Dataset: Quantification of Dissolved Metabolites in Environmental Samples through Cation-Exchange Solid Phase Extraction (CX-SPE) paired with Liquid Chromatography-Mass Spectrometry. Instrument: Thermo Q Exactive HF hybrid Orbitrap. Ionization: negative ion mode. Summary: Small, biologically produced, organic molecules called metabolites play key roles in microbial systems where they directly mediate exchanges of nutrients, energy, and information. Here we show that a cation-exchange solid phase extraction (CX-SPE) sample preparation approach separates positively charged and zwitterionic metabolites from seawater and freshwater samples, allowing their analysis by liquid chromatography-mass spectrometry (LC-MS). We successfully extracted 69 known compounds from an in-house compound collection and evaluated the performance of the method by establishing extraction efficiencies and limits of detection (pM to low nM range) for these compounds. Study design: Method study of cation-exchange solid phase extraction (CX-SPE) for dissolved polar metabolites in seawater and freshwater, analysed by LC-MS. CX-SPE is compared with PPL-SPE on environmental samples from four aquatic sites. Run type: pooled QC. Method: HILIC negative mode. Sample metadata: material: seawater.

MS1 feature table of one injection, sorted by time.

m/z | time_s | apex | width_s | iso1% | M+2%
116.024 | 440 | 1.1e5 | 6 | - | -
149.046 | 440 | 1.0e5 | 9 | - | -
161.046 | 440 | 8.8e4 | 8 | - | -
161.082 | 440 | 8.0e4 | 15 | - | -
92.032 | 440 | 5.7e4 | 11 | - | -
199.074 | 440 | 5.5e4 | 8 | - | -
200.057 | 440 | 5.4e4 | 7 | - | -
137.046 | 440 | 5.0e4 | 13 | - | -
384.080 | 440 | 4.5e4 | 8 | - | -
148.062 | 440 | 4.3e4 | 13 | - | -
115.050 | 440 | 3.8e4 | 20 | - | -
93.020 | 440 | 3.8e4 | 7 | - | -
193.073 | 440 | 3.7e4 | 9 | - | -
159.067 | 441 | 2.7e5 | 8 | - | -
194.973 | 441 | 5.6e4 | 12 | - | -
61.998 | 441 | 5.6e4 | 8 | - | -
158.046 | 441 | 5.5e4 | 7 | - | -
142.040 | 441 | 5.3e4 | 14 | - | -
126.030 | 441 | 5.0e4 | 12 | - | -
160.062 | 441 | 4.6e4 | 12 | - | -
116.034 | 441 | 4.6e4 | 38 | - | -
146.054 | 441 | 4.1e4 | 7 | - | -
230.105 | 441 | 3.7e4 | 5 | - | -
211.912 | 442 | 6.2e4 | 17 | - | -
227.038 | 442 | 5.6e4 | 22 | - | -
378.146 | 442 | 5.6e4 | 85 | - | -
212.238 | 442 | 4.4e4 | 10 | - | -
208.043 | 443 | 4.5e4 | 65 | - | -
215.093 | 443 | 4.0e4 | 12 | - | -
210.932 | 444 | 1.8e5 | 38 | - | -
141.001 | 444 | 1.2e5 | 33 | - | -
109.991 | 445 | 8.8e4 | 18 | - | -
94.931 | 445 | 4.2e4 | 7 | - | -
310.902 | 446 | 4.3e4 | 20 | - | -
61.017 | 447 | 2.6e5 | 9 | - | -
364.889 | 447 | 4.3e4 | 14 | - | -
61.017 | 448 | 2.1e5 | 20 | - | -
166.957 | 448 | 5.8e4 | 48 | - | -
122.967 | 449 | 1.4e5 | 91 | - | -
61.027 | 449 | 6.7e4 | 14 | - | -
203.082 | 450 | 1.2e5 | 13 | - | -
288.909 | 450 | 8.2e4 | 26 | - | -
233.924 | 452 | 5.2e4 | 25 | - | -
292.892 | 452 | 4.6e4 | 36 | - | -
167.053 | 453 | 1.4e5 | 11 | - | -
174.961 | 453 | 3.7e4 | 16 | - | -
137.046 | 453 | 3.7e4 | 9 | - | -
286.912 | 454 | 1.9e5 | 73 | - | -
174.954 | 454 | 1.4e5 | 51 | - | -
184.109 | 454 | 6.3e4 | 54 | - | -
178.996 | 454 | 4.2e4 | 15 | - | -
61.116 | 455 | 1.7e5 | 12 | - | -
234.921 | 457 | 3.9e4 | 8 | - | -
147.067 | 458 | 2.7e5 | 5 | - | -
186.078 | 458 | 2.6e5 | 5 | - | -
173.957 | 458 | 2.1e5 | 58 | - | -
198.078 | 458 | 1.9e5 | 5 | - | -
175.062 | 458 | 1.9e5 | 6 | - | -
144.056 | 458 | 1.8e5 | 5 | - | -
138.066 | 458 | 1.8e5 | 6 | - | -
162.067 | 458 | 1.8e5 | 10 | - | -
146.071 | 458 | 1.7e5 | 7 | - | -
177.078 | 458 | 1.6e5 | 6 | - | -
108.056 | 458 | 1.5e5 | 9 | - | -
190.073 | 458 | 1.2e5 | 5 | - | -
202.073 | 458 | 1.2e5 | 5 | - | -
116.024 | 458 | 1.1e5 | 5 | - | -
185.083 | 458 | 9.7e4 | 7 | - | -
135.055 | 458 | 9.5e4 | 5 | - | -
119.060 | 458 | 9.4e4 | 7 | - | -
133.040 | 458 | 8.7e4 | 7 | - | -
191.093 | 458 | 8.0e4 | 8 | - | -
152.046 | 458 | 7.8e4 | 6 | - | -
104.024 | 458 | 6.4e4 | 7 | - | -
191.057 | 458 | 6.1e4 | 8 | - | -
151.062 | 458 | 5.8e4 | 5 | - | -
200.057 | 458 | 5.0e4 | 18 | - | -
174.067 | 458 | 4.9e4 | 7 | - | -
115.050 | 458 | 4.8e4 | 7 | - | -
179.057 | 458 | 4.8e4 | 28 | - | -
242.104 | 458 | 4.3e4 | 16 | - | -
95.060 | 458 | 3.6e4 | 42 | - | -
122.035 | 459 | 2.6e5 | 8 | - | -
124.051 | 459 | 2.5e5 | 9 | - | -
90.009 | 459 | 1.6e5 | 6 | - | -
189.078 | 459 | 1.6e5 | 5 | - | -
172.062 | 459 | 1.5e5 | 5 | - | -
173.083 | 459 | 1.5e5 | 6 | - | -
134.071 | 459 | 1.5e5 | 4 | - | -
67.029 | 459 | 1.5e5 | 6 | - | -
135.067 | 459 | 1.4e5 | 5 | - | -
149.046 | 459 | 1.4e5 | 6 | - | -
108.019 | 459 | 1.4e5 | 5 | - | -
101.060 | 459 | 1.3e5 | 54 | - | -
257.939 | 459 | 1.3e5 | 20 | - | -
93.008 | 459 | 1.3e5 | 6 | - | -
121.040 | 459 | 1.2e5 | 8 | - | -
125.035 | 459 | 1.2e5 | 7 | - | -
162.078 | 459 | 1.2e5 | 4 | - | -
69.008 | 459 | 1.2e5 | 5 | - | -
161.082 | 459 | 1.1e5 | 5 | - | -
225.089 | 459 | 1.0e5 | 5 | - | -
200.094 | 459 | 9.7e4 | 7 | - | -
202.991 | 459 | 9.5e4 | 14 | - | -
161.046 | 459 | 9.2e4 | 5 | - | -
216.089 | 459 | 9.2e4 | 5 | - | -
155.946 | 459 | 9.2e4 | 42 | - | -
210.078 | 459 | 9.1e4 | 16 | - | -
89.013 | 459 | 8.9e4 | 5 | - | -
160.062 | 459 | 8.5e4 | 8 | - | -
76.987 | 459 | 8.3e4 | 5 | - | -
158.046 | 459 | 7.8e4 | 7 | - | -
281.249 | 459 | 7.7e4 | 51 | - | -
94.004 | 459 | 7.7e4 | 5 | - | -
123.067 | 459 | 7.7e4 | 7 | - | -
94.040 | 459 | 7.3e4 | 6 | - | -
148.062 | 459 | 7.0e4 | 7 | - | -
204.089 | 459 | 6.7e4 | 16 | - | -
135.030 | 459 | 6.6e4 | 7 | - | -
164.082 | 459 | 6.3e4 | 5 | - | -
228.089 | 459 | 6.1e4 | 5 | - | -
560.877 | 459 | 5.7e4 | 18 | - | -
188.057 | 459 | 5.0e4 | 11 | - | -
211.074 | 459 | 4.7e4 | 8 | - | -
348.870 | 459 | 4.4e4 | 8 | - | -
117.045 | 459 | 4.1e4 | 11 | - | -
255.100 | 459 | 3.9e4 | 9 | - | -
154.061 | 459 | 3.9e4 | 15 | - | -
256.029 | 460 | 4.6e4 | 7 | - | -
229.072 | 460 | 3.8e4 | 13 | - | -
61.027 | 462 | 6.0e4 | 12 | - | -
157.086 | 462 | 3.7e4 | 19 | - | -
189.983 | 463 | 7.7e4 | 15 | - | -
190.001 | 463 | 8.4e4 | 14 | - | -
172.062 | 464 | 1.0e5 | 9 | - | -
199.062 | 464 | 5.3e4 | 13 | - | -
61.027 | 465 | 7.9e4 | 13 | - | -
259.732 | 465 | 6.2e4 | 14 | - | -
176.817 | 465 | 4.7e4 | 18 | - | -
261.730 | 465 | 3.8e4 | 5 | - | -
122.035 | 466 | 1.9e5 | 5 | - | -
90.009 | 466 | 1.3e5 | 8 | - | -
180.827 | 466 | 1.3e5 | 11 | - | -
224.763 | 466 | 9.9e4 | 13 | - | -
257.734 | 466 | 7.6e4 | 14 | - | -
94.931 | 466 | 5.9e4 | 8 | - | -
212.235 | 466 | 5.3e4 | 9 | - | -
220.767 | 466 | 5.1e4 | 11 | - | -
421.170 | 466 | 4.6e4 | 27 | - | -
379.138 | 466 | 4.4e4 | 73 | - | -
199.073 | 466 | 4.0e4 | 12 | - | -
211.912 | 467 | 6.4e4 | 9 | - | -
95.028 | 467 | 4.4e4 | 13 | - | -
312.851 | 468 | 4.9e4 | 12 | - | -
162.030 | 468 | 4.6e4 | 17 | - | -
66.009 | 469 | 2.6e5 | 9 | - | -
138.022 | 469 | 2.0e5 | 12 | - | -
134.071 | 469 | 1.4e5 | 9 | - | -
76.987 | 469 | 8.0e4 | 7 | - | -
142.040 | 469 | 6.6e4 | 9 | - | -
224.093 | 469 | 4.6e4 | 8 | - | -
165.040 | 469 | 4.5e4 | 53 | - | -
182.825 | 470 | 2.6e5 | 10 | - | -
303.682 | 470 | 2.0e5 | 9 | - | -
290.007 | 470 | 1.3e5 | 15 | - | -
222.765 | 470 | 1.1e5 | 12 | - | -
305.679 | 470 | 1.0e5 | 9 | - | -
253.884 | 470 | 1.0e5 | 13 | - | -
410.837 | 470 | 9.9e4 | 9 | - | -
408.839 | 470 | 6.8e4 | 8 | - | -
256.879 | 470 | 6.6e4 | 11 | - | -
269.961 | 470 | 5.0e4 | 11 | - | -
267.963 | 470 | 4.7e4 | 10 | - | -
301.683 | 471 | 1.8e5 | 9 | - | -
292.005 | 471 | 1.2e5 | 14 | - | -
184.822 | 471 | 1.1e5 | 11 | - | -
255.882 | 471 | 1.1e5 | 10 | - | -
169.849 | 471 | 6.8e4 | 13 | - | -
299.686 | 471 | 6.0e4 | 9 | - | -
178.815 | 471 | 5.8e4 | 19 | - | -
167.851 | 471 | 4.9e4 | 11 | - | -
303.887 | 472 | 1.6e5 | 9 | - | -
301.889 | 472 | 1.5e5 | 10 | - | -
471.943 | 472 | 8.4e4 | 19 | - | -
94.962 | 472 | 5.3e4 | 121 | - | -
334.857 | 472 | 4.8e4 | 9 | - | -
171.102 | 472 | 4.8e4 | 19 | - | -
233.155 | 472 | 4.5e4 | 44 | - | -
137.035 | 475 | 2.6e5 | 18 | - | -
267.074 | 475 | 1.5e5 | 12 | - | -
93.045 | 475 | 1.5e5 | 19 | - | -
200.986 | 475 | 7.3e4 | 22 | - | -
201.113 | 475 | 6.7e4 | 12 | - | -
212.134 | 475 | 6.6e4 | 11 | - | -
160.062 | 475 | 6.4e4 | 7 | - | -
163.896 | 475 | 6.1e4 | 8 | - | -
165.894 | 475 | 5.9e4 | 8 | - | -
158.072 | 475 | 5.6e4 | 8 | - | -
93.018 | 475 | 4.0e4 | 8 | - | -
176.082 | 475 | 3.9e4 | 16 | - | -
180.812 | 475 | 3.8e4 | 5 | - | -
205.073 | 475 | 3.7e4 | 9 | - | -
108.019 | 476 | 1.3e5 | 13 | - | -
272.019 | 477 | 1.5e5 | 50 | - | -
135.030 | 477 | 6.3e4 | 16 | - | -
204.089 | 477 | 5.4e4 | 11 | - | -
76.003 | 477 | 3.9e4 | 10 | - | -
126.030 | 477 | 3.9e4 | 11 | - | -
172.062 | 478 | 1.0e5 | 7 | - | -
113.060 | 478 | 3.6e4 | 29 | - | -
90.009 | 479 | 1.4e5 | 12 | - | -
235.953 | 479 | 1.3e5 | 56 | - | -
133.040 | 479 | 1.0e5 | 9 | - | -
212.131 | 479 | 7.2e4 | 100 | - | -
122.071 | 479 | 4.3e4 | 12 | - | -
188.057 | 479 | 4.2e4 | 10 | - | -
200.057 | 479 | 3.7e4 | 6 | - | -
250.037 | 480 | 2.0e5 | 220 | - | -
188.939 | 480 | 6.1e4 | 32 | - | -
61.002 | 481 | 9.1e4 | 10 | - | -
312.012 | 481 | 7.4e4 | 50 | - | -
212.016 | 481 | 6.5e4 | 57 | - | -
61.027 | 481 | 5.3e4 | 8 | - | -
124.001 | 483 | 3.6e4 | 7 | - | -
146.081 | 484 | 6.9e4 | 10 | - | -
118.050 | 484 | 6.0e4 | 39 | - | -
172.970 | 484 | 5.8e4 | 9 | - | -
234.042 | 484 | 4.3e4 | 45 | - | -
174.067 | 485 | 4.4e4 | 14 | - | -
138.019 | 487 | 1.2e5 | 35 | - | -
366.035 | 487 | 4.4e4 | 49 | - | -
256.086 | 488 | 2.9e5 | 122 | - | -
114.935 | 488 | 2.5e5 | 12 | - | -
174.954 | 488 | 2.2e5 | 48 | - | -
292.892 | 488 | 6.9e4 | 51 | - | -
78.973 | 488 | 5.9e4 | 116 | - | -
560.876 | 488 | 5.2e4 | 25 | - | -
146.965 | 489 | 1.1e5 | 32 | - | -
162.959 | 489 | 7.6e4 | 32 | - | -
94.997 | 489 | 5.8e4 | 140 | - | -
224.093 | 489 | 3.8e4 | 23 | - | -
227.034 | 490 | 5.9e4 | 34 | - | -
337.331 | 490 | 3.6e4 | 36 | - | -
61.027 | 491 | 7.9e4 | 9 | - | -
169.834 | 491 | 5.5e4 | 35 | - | -
116.071 | 492 | 1.2e5 | 16 | - | -
313.931 | 492 | 8.1e4 | 50 | - | -
310.902 | 492 | 7.5e4 | 49 | - | -
212.019 | 492 | 6.7e4 | 12 | - | -
152.002 | 493 | 1.8e5 | 13 | - | -
156.943 | 493 | 1.0e5 | 43 | - | -
268.902 | 493 | 5.1e4 | 15 | - | -
229.072 | 493 | 3.8e4 | 34 | - | -
125.899 | 494 | 5.2e4 | 6 | - | -
228.932 | 494 | 4.4e4 | 9 | - | -
193.073 | 494 | 3.9e4 | 20 | - | -
100.960 | 494 | 3.7e4 | 25 | - | -
150.022 | 495 | 4.4e4 | 21 | - | -
122.035 | 496 | 1.9e5 | 5 | - | -
102.055 | 496 | 1.5e5 | 195 | - | -
136.936 | 496 | 5.7e4 | 24 | - | -
109.051 | 496 | 3.8e4 | 29 | - | -
228.089 | 496 | 4.7e4 | 7 | - | -
155.946 | 497 | 1.4e5 | 47 | - | -
328.925 | 497 | 4.4e4 | 96 | - | -
167.053 | 498 | 1.4e5 | 16 | - | -
61.017 | 498 | 1.4e5 | 17 | - | -
194.939 | 498 | 8.5e4 | 54 | - | -
152.020 | 498 | 7.5e4 | 12 | - | -
183.992 | 498 | 4.8e4 | 10 | - | -
167.001 | 498 | 4.1e4 | 9 | - | -
148.062 | 498 | 3.9e4 | 19 | - | -
199.062 | 498 | 3.7e4 | 19 | - | -
94.004 | 499 | 4.1e4 | 11 | - | -
124.121 | 500 | 7.0e4 | 12 | - | -
134.972 | 500 | 6.2e4 | 61 | - | -
122.035 | 501 | 1.9e5 | 4 | - | -
146.054 | 501 | 5.6e4 | 8 | - | -
151.025 | 501 | 5.0e4 | 15 | - | -
115.050 | 501 | 4.1e4 | 28 | - | -
114.935 | 504 | 2.4e5 | 50 | - | -
227.029 | 504 | 4.5e4 | 4 | - | -
268.902 | 504 | 4.1e4 | 9 | - | -
310.130 | 504 | 3.7e4 | 17 | - | -
94.963 | 506 | 5.8e4 | 30 | - | -
222.964 | 506 | 5.3e4 | 14 | - | -
123.970 | 506 | 4.4e4 | 13 | - | -
79.956 | 507 | 2.9e5 | 71 | - | -
311.952 | 507 | 7.2e4 | 10 | - | -
138.985 | 507 | 6.3e4 | 7 | - | -
159.968 | 508 | 9.1e4 | 11 | - | -
349.075 | 508 | 6.5e4 | 11 | - | -
389.930 | 508 | 5.3e4 | 12 | - | -
123.067 | 508 | 4.7e4 | 8 | - | -
61.001 | 509 | 1.8e5 | 7 | - | -
116.034 | 509 | 7.4e4 | 13 | - | -
227.032 | 509 | 5.2e4 | 19 | - | -
61.116 | 510 | 1.8e5 | 51 | - | -
182.993 | 510 | 4.1e4 | 14 | - | -
207.050 | 510 | 4.1e4 | 51 | - | -
123.901 | 511 | 1.1e5 | 38 | - | -
105.018 | 511 | 6.9e4 | 8 | - | -
174.961 | 511 | 5.1e4 | 45 | - | -
293.115 | 511 | 1.9e5 | 15 | - | -
122.035 | 511 | 1.9e5 | 19 | - | -
111.019 | 511 | 1.4e5 | 25 | - | -
212.132 | 511 | 6.9e4 | 15 | - | -
242.078 | 512 | 1.4e5 | 10 | - | -
217.108 | 512 | 3.8e4 | 10 | - | -
173.957 | 513 | 2.9e5 | 50 | - | -
167.053 | 513 | 1.3e5 | 41 | - | -
94.997 | 513 | 5.0e4 | 23 | - | -
122.967 | 514 | 1.6e5 | 59 | - | -
166.022 | 514 | 5.7e4 | 14 | - | -
171.102 | 514 | 5.1e4 | 10 | - | -
257.090 | 514 | 4.4e4 | 19 | - | -
200.986 | 516 | 5.1e4 | 15 | - | -
227.029 | 517 | 5.0e4 | 8 | - | -
69.008 | 518 | 1.0e5 | 8 | - | -
158.046 | 518 | 5.9e4 | 19 | - | -
94.963 | 518 | 4.5e4 | 9 | - | -
146.054 | 518 | 4.4e4 | 6 | - | -
61.027 | 519 | 7.5e4 | 27 | - | -
116.958 | 519 | 5.2e4 | 61 | - | -
188.057 | 519 | 4.7e4 | 35 | - | -
94.931 | 519 | 3.7e4 | 18 | - | -
93.044 | 520 | 6.9e4 | 10 | - | -
95.984 | 520 | 4.0e4 | 7 | - | -
153.039 | 521 | 7.6e4 | 10 | - | -
212.018 | 522 | 6.1e4 | 32 | - | -
95.060 | 522 | 3.8e4 | 23 | - | -
180.066 | 523 | 1.5e5 | 10 | - | -
227.027 | 523 | 5.5e4 | 14 | - | -
364.890 | 524 | 1.4e5 | 9 | 24 | 48
101.060 | 524 | 1.2e5 | 87 | - | -
346.872 | 524 | 9.0e4 | 23 | - | -
150.041 | 524 | 7.7e4 | 13 | - | -
230.013 | 524 | 4.8e4 | 8 | - | -
94.924 | 526 | 1.9e5 | 6 | - | -
289.909 | 526 | 5.4e4 | 29 | - | -
270.899 | 526 | 5.4e4 | 12 | - | -
290.906 | 526 | 4.2e4 | 19 | - | -
287.912 | 527 | 1.4e5 | 23 | - | -
226.010 | 527 | 1.0e5 | 21 | - | -
268.902 | 527 | 9.6e4 | 11 | - | -
127.075 | 527 | 5.8e4 | 19 | - | -
116.024 | 529 | 2.8e5 | 4 | - | -
173.046 | 529 | 2.7e5 | 4 | - | -
183.067 | 529 | 2.7e5 | 4 | - | -
156.056 | 529 | 2.7e5 | 5 | - | -
93.008 | 529 | 2.6e5 | 4 | - | -
158.072 | 529 | 2.5e5 | 3 | - | -
190.073 | 529 | 2.5e5 | 4 | - | -
201.078 | 529 | 2.5e5 | 4 | - | -
134.071 | 529 | 2.4e5 | 5 | - | -
224.013 | 529 | 2.3e5 | 22 | - | -
158.046 | 529 | 2.3e5 | 4 | - | -
125.035 | 529 | 2.3e5 | 4 | - | -
72.992 | 529 | 2.2e5 | 4 | - | -
191.093 | 529 | 2.2e5 | 4 | - | -
161.083 | 529 | 2.2e5 | 4 | - | -
204.089 | 529 | 2.2e5 | 4 | - | -
174.067 | 529 | 2.1e5 | 5 | - | -
174.078 | 529 | 2.1e5 | 4 | - | -
239.105 | 529 | 2.1e5 | 4 | - | -
228.089 | 529 | 2.1e5 | 6 | - | -
146.035 | 529 | 2.0e5 | 4 | - | -
135.055 | 529 | 2.0e5 | 4 | - | -
137.035 | 529 | 2.0e5 | 4 | - | -
111.019 | 529 | 2.0e5 | 5 | - | -
169.052 | 529 | 2.0e5 | 4 | - | -
162.078 | 529 | 1.9e5 | 4 | - | -
164.046 | 529 | 1.9e5 | 4 | - | -
151.062 | 529 | 1.9e5 | 4 | - | -
203.093 | 529 | 1.9e5 | 5 | - | -
104.024 | 529 | 1.9e5 | 5 | - | -
84.019 | 529 | 1.7e5 | 4 | - | -
67.029 | 529 | 1.7e5 | 4 | - | -
152.046 | 529 | 1.7e5 | 4 | - | -
89.013 | 529 | 1.6e5 | 4 | - | -
94.040 | 529 | 1.6e5 | 8 | - | -
120.019 | 529 | 1.6e5 | 4 | - | -
217.073 | 529 | 1.6e5 | 5 | - | -
230.105 | 529 | 1.6e5 | 6 | - | -
155.036 | 529 | 1.5e5 | 7 | - | -
237.089 | 529 | 1.5e5 | 5 | - | -
150.030 | 529 | 1.5e5 | 4 | - | -
188.093 | 529 | 1.5e5 | 4 | - | -
205.073 | 529 | 1.5e5 | 7 | - | -
201.089 | 529 | 1.4e5 | 4 | - | -
113.035 | 529 | 1.4e5 | 5 | - | -
224.094 | 529 | 1.4e5 | 7 | - | -
191.057 | 529 | 1.4e5 | 4 | - | -
211.074 | 529 | 1.4e5 | 7 | - | -
164.082 | 529 | 1.3e5 | 4 | - | -
94.029 | 529 | 1.3e5 | 7 | - | -
176.082 | 529 | 1.3e5 | 7 | - | -
255.100 | 529 | 1.3e5 | 8 | - | -
199.062 | 529 | 1.3e5 | 5 | - | -
117.019 | 529 | 1.3e5 | 5 | - | -
